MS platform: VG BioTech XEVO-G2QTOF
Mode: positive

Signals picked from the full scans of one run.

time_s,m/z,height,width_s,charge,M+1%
73,263.958,2.7e2,2,-,-
73,307.076,2.6e2,3,-,-
74,101.025,2.3e2,2,-,-
74,335.976,1.8e2,9,-,-
74,171.030,1.7e2,4,-,-
74,188.093,2.2e2,3,-,-
74,405.013,2.1e2,2,-,-
74,382.085,1.4e2,4,-,-
75,349.956,2.5e2,3,-,-
76,263.954,4.0e2,3,-,-
76,261.038,2.3e2,6,-,-
76,101.022,1.8e2,11,-,-
76,291.959,1.7e2,9,-,-
76,284.134,1.3e2,4,-,-
76,127.040,2.6e2,9,-,-
76,302.128,2.4e2,3,-,-
77,263.958,4.3e2,5,-,-
77,150.980,1.4e2,4,-,-
77,393.987,3.5e2,5,-,-
77,437.973,3.0e2,10,-,-
77,172.059,2.7e2,4,-,-
78,205.035,2.6e2,7,-,-
78,307.079,2.4e2,5,-,-
78,140.008,1.5e2,8,-,-
78,336.951,1.2e2,6,-,-
80,261.001,2.1e2,4,-,-
80,231.994,1.3e2,3,-,-
80,82.028,3.0e2,6,-,-
81,300.046,2.5e2,7,-,-
81,172.978,1.6e2,5,-,-
82,104.053,3.4e2,6,-,-
82,262.085,2.9e2,5,-,-
82,264.102,2.8e2,2,-,-
82,553.022,1.3e2,6,-,-
82,234.068,1.2e2,7,-,-
83,346.046,2.7e2,5,-,-
83,230.992,2.1e2,3,-,-
83,181.049,1.4e2,6,-,-
83,317.018,1.3e2,7,-,-
84,277.030,4.5e2,9,-,-
84,571.184,1.4e2,7,-,-
85,277.034,4.6e2,8,-,-
85,202.950,4.4e2,11,-,-
85,251.068,4.1e2,9,-,-
85,482.111,2.6e2,6,-,-
85,291.062,1.9e2,5,-,-
85,138.054,1.7e2,12,-,-
85,85.027,1.4e2,6,-,-
85,615.181,1.2e2,7,-,-
85,181.042,2.3e2,8,-,-
85,245.063,1.4e2,3,-,-
86,142.083,1.6e2,3,-,-
88,381.093,1.3e2,5,-,-
88,287.976,2.6e2,6,-,-
88,426.009,2.3e2,5,-,-
88,347.146,1.9e2,5,-,-
89,158.004,1.7e2,12,-,-
89,130.016,1.5e2,6,-,-
89,130.966,3.8e2,12,-,-
89,291.949,3.6e2,11,-,-
89,305.967,1.8e2,4,-,-
89,289.979,1.3e2,3,-,-
90,150.980,1.7e2,2,-,-
90,182.982,1.3e2,8,-,-
91,202.954,4.2e2,8,-,-
91,215.012,2.0e2,7,-,-
91,144.063,1.6e2,2,-,-
91,409.016,2.9e2,6,-,-
91,232.988,1.3e2,2,-,-
92,201.956,4.4e2,7,-,-
92,307.085,2.3e2,7,-,-
92,130.024,2.1e2,9,-,-
92,112.010,1.6e2,3,-,-
92,193.030,1.4e2,4,-,-
92,98.983,2.8e2,3,-,-
92,428.043,1.8e2,8,-,-
92,524.055,1.8e2,7,-,-
92,264.961,1.6e2,1,-,-
92,184.988,1.2e2,5,-,-
93,148.054,1.5e2,3,-,-
94,393.992,2.8e2,3,-,-
94,170.080,1.6e2,5,-,-
94,381.078,2.4e2,16,-,-
94,127.036,1.7e2,5,-,-
96,130.969,2.7e2,3,-,-
96,186.951,1.5e2,4,-,-
97,159.969,1.5e2,3,-,-
97,332.567,1.4e2,2,-,-
97,143.957,1.4e2,5,-,-
97,664.098,1.3e2,3,-,-
97,332.558,4.7e2,2,-,-
97,428.034,3.4e2,2,-,-
97,120.067,2.2e2,5,-,-
97,524.066,2.1e2,4,-,-
98,123.056,4.3e2,8,-,-
98,228.967,1.8e2,1,-,-
98,189.037,1.4e2,5,-,-
98,127.039,2.0e2,2,-,-
98,235.005,1.8e2,2,-,-
98,153.127,1.6e2,8,-,-
